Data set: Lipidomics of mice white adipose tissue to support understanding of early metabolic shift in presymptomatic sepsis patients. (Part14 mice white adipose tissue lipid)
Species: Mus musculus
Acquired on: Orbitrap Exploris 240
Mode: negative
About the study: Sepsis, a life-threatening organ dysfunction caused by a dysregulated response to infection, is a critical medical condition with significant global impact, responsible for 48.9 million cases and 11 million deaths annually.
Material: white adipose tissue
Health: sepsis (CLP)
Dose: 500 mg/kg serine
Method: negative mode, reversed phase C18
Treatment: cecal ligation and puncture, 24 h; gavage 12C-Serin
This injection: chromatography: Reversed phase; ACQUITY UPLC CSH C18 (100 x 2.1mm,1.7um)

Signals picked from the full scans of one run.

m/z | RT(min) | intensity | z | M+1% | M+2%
1122.175 | 10.62 | 1.6e5 | - | - | -
872.496 | 10.62 | 1.4e5 | - | - | -
1111.106 | 10.63 | 7.5e5 | - | - | -
1164.123 | 10.63 | 4.4e5 | - | - | -
1129.114 | 10.63 | 3.7e5 | - | - | -
1069.143 | 10.63 | 2.8e5 | - | - | -
1072.143 | 10.63 | 2.7e5 | 1 | 72 | -
1182.127 | 10.63 | 2.2e5 | 1 | 113 | -
803.196 | 10.63 | 2.2e5 | - | - | -
1138.147 | 10.63 | 2.1e5 | - | - | -
1169.118 | 10.63 | 1.9e5 | - | - | -
1145.200 | 10.63 | 1.8e5 | - | - | -
1132.119 | 10.63 | 1.6e5 | - | - | -
1178.150 | 10.63 | 1.4e5 | - | - | -
1068.222 | 10.63 | 1.4e5 | - | - | -
1030.154 | 10.63 | 1.3e5 | - | - | -
1143.085 | 10.65 | 5.7e5 | - | - | -
1081.170 | 10.65 | 2.9e5 | - | - | -
964.483 | 10.65 | 2.6e5 | - | - | -
1146.200 | 10.65 | 2.4e5 | - | - | -
953.126 | 10.65 | 2.3e5 | - | - | -
1123.171 | 10.65 | 2.0e5 | - | - | -
955.121 | 10.65 | 1.5e5 | - | - | -
1060.232 | 10.65 | 1.5e5 | 1 | 90 | -
1071.215 | 10.65 | 1.4e5 | - | - | -
896.496 | 10.66 | 4.1e5 | 1 | 50 | -
570.846 | 10.66 | 2.2e5 | - | - | -
1185.125 | 10.66 | 1.8e5 | - | - | -
1166.121 | 10.67 | 6.1e5 | 1 | 75 | -
1174.152 | 10.67 | 2.6e5 | - | - | -
343.994 | 10.67 | 1.2e5 | - | - | -
1121.135 | 10.68 | 5.1e5 | - | - | -
744.545 | 10.68 | 1.8e5 | - | - | -
595.100 | 10.69 | 4.3e5 | 1 | 45 | 38
1112.102 | 10.69 | 2.7e5 | - | - | -
1177.153 | 10.69 | 1.9e5 | - | - | -
1028.145 | 10.69 | 1.4e5 | - | - | -
952.233 | 10.69 | 1.2e5 | - | - | -
1207.168 | 10.69 | 1.1e5 | - | - | -
1152.121 | 10.70 | 1.4e5 | - | - | -
1130.181 | 10.70 | 1.3e5 | - | - | -
1144.084 | 10.71 | 4.9e5 | - | - | -
1130.113 | 10.72 | 3.0e5 | - | - | -
1184.126 | 10.72 | 2.1e5 | - | - | -
988.047 | 10.72 | 1.4e5 | - | - | -
1137.145 | 10.72 | 1.4e5 | - | - | -
793.557 | 10.73 | 1.4e5 | - | - | -
1122.131 | 10.73 | 1.3e5 | - | - | -
1128.112 | 10.75 | 1.7e5 | - | - | -
1151.124 | 10.75 | 1.2e5 | - | - | -
792.554 | 10.76 | 3.2e5 | - | - | -
1012.200 | 10.76 | 1.7e5 | 1 | 77 | -
1011.200 | 10.76 | 1.6e5 | - | - | -
1147.086 | 10.77 | 2.0e5 | 1 | 94 | -
875.144 | 10.77 | 1.9e5 | - | - | -
803.105 | 10.77 | 1.3e5 | - | - | -
666.004 | 10.77 | 1.2e5 | 2 | 99 | -
804.105 | 10.77 | 1.2e5 | 1 | 68 | 43
1160.147 | 10.77 | 1.2e5 | - | - | -
877.140 | 10.77 | 1.2e5 | - | - | -
893.155 | 10.79 | 4.3e5 | 1 | 83 | 73
969.191 | 10.79 | 1.2e5 | - | - | -
1139.064 | 10.81 | 2.6e5 | - | - | -
876.145 | 10.81 | 1.5e5 | - | - | -
965.194 | 10.82 | 4.1e5 | 1 | 90 | 82
1136.064 | 10.82 | 2.2e5 | 1 | 98 | -
1138.064 | 10.84 | 3.0e5 | - | - | -
1094.241 | 10.96 | 1.5e5 | - | - | -
750.325 | 10.97 | 1.4e5 | 1 | 46 | 99
1093.239 | 11.01 | 1.5e5 | - | - | -
774.345 | 11.01 | 1.4e5 | 1 | 38 | -
229.874 | 11.02 | 2.4e5 | - | - | -
891.176 | 11.02 | 2.3e5 | 1 | 71 | -
821.481 | 11.02 | 1.8e5 | 1 | 42 | -
271.921 | 11.02 | 1.7e5 | - | - | -
801.126 | 11.02 | 1.7e5 | 1 | 71 | 63
786.369 | 11.03 | 1.0e6 | 1 | 48 | 73
219.845 | 11.03 | 7.8e5 | - | - | -
773.499 | 11.03 | 5.6e5 | 1 | 50 | 14
777.473 | 11.03 | 4.4e5 | 1 | 54 | 14
743.139 | 11.03 | 4.2e5 | 1 | 70 | 61
221.025 | 11.03 | 3.2e5 | - | - | -
722.502 | 11.03 | 2.1e5 | 1 | 43 | -
822.345 | 11.03 | 1.6e5 | 1 | 45 | 43
820.347 | 11.03 | 1.5e5 | - | - | -
780.336 | 11.04 | 7.1e5 | 1 | 40 | 18
239.949 | 11.04 | 2.7e5 | - | - | -
257.819 | 11.04 | 2.0e5 | - | - | -
796.398 | 11.04 | 1.6e5 | 1 | 47 | 35
772.502 | 11.04 | 1.6e5 | - | - | -
704.515 | 11.05 | 3.1e5 | - | - | -
1131.132 | 11.05 | 2.8e5 | 1 | 95 | 100
830.377 | 11.05 | 1.7e5 | 1 | 58 | 60
1026.162 | 11.06 | 6.8e5 | - | - | -
210.950 | 11.06 | 4.4e5 | - | - | -
1028.160 | 11.06 | 3.9e5 | - | - | -
953.122 | 11.06 | 3.5e5 | 1 | 88 | 87
225.897 | 11.06 | 2.4e5 | - | - | -
231.917 | 11.06 | 2.1e5 | - | - | -
799.347 | 11.06 | 1.8e5 | 1 | 50 | 68
695.483 | 11.06 | 1.6e5 | - | - | -
1071.167 | 11.07 | 4.6e5 | 1 | 96 | 92
1030.158 | 11.07 | 1.3e5 | - | - | -
873.500 | 11.07 | 1.2e5 | - | - | -
299.002 | 11.08 | 2.3e5 | - | - | -
940.483 | 11.08 | 1.6e5 | - | - | -
878.513 | 11.08 | 1.4e5 | 1 | 42 | -
810.526 | 11.09 | 4.4e5 | 1 | 47 | 13
256.955 | 11.09 | 4.0e5 | - | - | -
1139.154 | 11.09 | 2.1e5 | 1 | 107 | 96
857.610 | 11.09 | 1.4e5 | 1 | 40 | -
308.908 | 11.09 | 1.2e5 | - | - | -
221.842 | 11.10 | 5.3e5 | - | - | -
872.496 | 11.10 | 2.3e5 | - | - | -
215.868 | 11.12 | 4.8e5 | - | - | -
217.866 | 11.12 | 3.2e5 | - | - | -
313.968 | 11.13 | 1.3e5 | - | - | -
1162.054 | 11.13 | 1.1e5 | 1 | 56 | -
856.606 | 11.15 | 2.5e5 | - | - | -
255.822 | 11.15 | 1.9e5 | - | - | -
229.920 | 11.16 | 2.8e5 | - | - | -
750.544 | 11.17 | 3.7e5 | 1 | 48 | 15
774.544 | 11.18 | 5.0e5 | 1 | 50 | 16
768.554 | 11.20 | 1.1e5 | 1 | 49 | -
1025.162 | 11.28 | 7.0e5 | - | - | -
1027.161 | 11.28 | 6.4e5 | - | - | -
1198.030 | 11.29 | 2.7e5 | 1 | 75 | 70
1029.159 | 11.29 | 2.4e5 | - | - | -
1196.032 | 11.29 | 1.7e5 | 1 | 105 | -
1071.170 | 11.42 | 1.2e5 | - | - | -
996.077 | 11.49 | 6.2e5 | 1 | 90 | -
1012.128 | 11.50 | 1.5e5 | - | - | -
1006.105 | 11.52 | 1.4e5 | 1 | 86 | 74
998.075 | 11.53 | 6.0e5 | 1 | 70 | 42
978.017 | 11.53 | 4.6e5 | 1 | 73 | 69
976.019 | 11.53 | 3.1e5 | 1 | 86 | -
1002.101 | 11.53 | 1.2e5 | - | - | -
743.139 | 11.54 | 5.5e5 | - | - | -
977.152 | 11.54 | 4.8e5 | 1 | 81 | 72
744.139 | 11.54 | 4.3e5 | 1 | 73 | 35
1010.128 | 11.54 | 1.6e5 | 1 | 82 | -
221.889 | 11.81 | 1.5e5 | - | - | -
700.528 | 11.87 | 5.5e5 | 1 | 43 | -
209.834 | 11.87 | 2.2e5 | - | - | -
844.606 | 11.88 | 1.8e5 | 1 | 60 | 18
1026.162 | 11.90 | 3.7e5 | 1 | 101 | 68
1198.029 | 11.94 | 1.6e5 | 1 | 83 | 70
768.554 | 11.95 | 1.5e5 | 1 | 51 | 15
219.892 | 11.97 | 1.6e5 | - | - | -
303.939 | 11.98 | 1.9e5 | 1 | 12 | -
352.853 | 11.99 | 1.4e5 | - | - | -
207.837 | 12.02 | 6.2e5 | - | - | -
205.840 | 12.05 | 6.1e5 | - | - | -
751.547 | 12.10 | 6.9e5 | 1 | 28 | -
818.531 | 12.12 | 1.5e5 | 1 | 45 | 21
1028.183 | 12.19 | 1.7e5 | - | - | -
776.559 | 12.19 | 1.4e5 | 1 | 45 | 16
1100.089 | 12.20 | 3.3e5 | 1 | 100 | -
1091.060 | 12.20 | 1.9e5 | - | - | -
1129.037 | 12.20 | 1.4e5 | 1 | 92 | -
1004.169 | 12.20 | 1.3e5 | 1 | 68 | -
1095.057 | 12.20 | 1.3e5 | 1 | 75 | -
1112.124 | 12.20 | 1.3e5 | 1 | 57 | -
1011.200 | 12.21 | 6.7e5 | 1 | 88 | 83
803.628 | 12.21 | 4.5e5 | 1 | 52 | 18
965.194 | 12.21 | 2.4e5 | 1 | 82 | 82
1029.193 | 12.21 | 1.8e5 | 1 | 99 | 56
305.936 | 12.21 | 1.4e5 | - | - | -
1102.088 | 12.23 | 3.9e5 | 1 | 83 | 49
1138.063 | 12.23 | 3.8e5 | 1 | 75 | 62
1092.058 | 12.23 | 3.1e5 | 1 | 75 | 69
1136.065 | 12.23 | 2.6e5 | 1 | 99 | -
1079.188 | 12.23 | 2.5e5 | 1 | 96 | -
1127.168 | 12.23 | 1.8e5 | 1 | 107 | -
894.156 | 12.23 | 1.5e5 | 1 | 79 | 42
700.310 | 12.23 | 1.4e5 | 1 | 38 | 81
1003.170 | 12.24 | 1.9e5 | - | - | -
1128.036 | 12.24 | 1.7e5 | - | - | -
1001.171 | 12.24 | 1.3e5 | 1 | 101 | -
1110.123 | 12.24 | 1.2e5 | - | - | -
1090.060 | 12.25 | 2.2e5 | - | - | -
893.155 | 12.25 | 1.4e5 | - | - | -
1026.162 | 12.30 | 4.4e5 | - | - | -
806.591 | 12.32 | 2.0e5 | 1 | 54 | -
1025.161 | 12.34 | 4.4e5 | - | - | -
1198.029 | 12.34 | 1.7e5 | 1 | 76 | 61
1027.160 | 12.35 | 4.4e5 | 1 | 58 | 33
726.325 | 12.58 | 4.7e5 | 1 | 38 | 96
500.784 | 12.59 | 2.8e5 | - | - | -
352.853 | 12.59 | 1.9e5 | - | - | -
730.320 | 12.59 | 1.7e5 | 1 | 40 | -
738.351 | 12.59 | 1.3e5 | 1 | 48 | -
736.353 | 12.62 | 2.1e5 | 1 | 48 | -
1068.130 | 12.63 | 1.4e5 | 1 | 99 | 75
726.544 | 12.64 | 2.9e5 | - | - | -
1068.202 | 12.64 | 2.0e5 | - | - | -
655.496 | 12.64 | 1.5e5 | 1 | 44 | -
1105.139 | 12.64 | 1.1e5 | - | - | -
1034.098 | 12.65 | 9.8e5 | 1 | 78 | -
1064.186 | 12.65 | 4.5e5 | 1 | 84 | 73
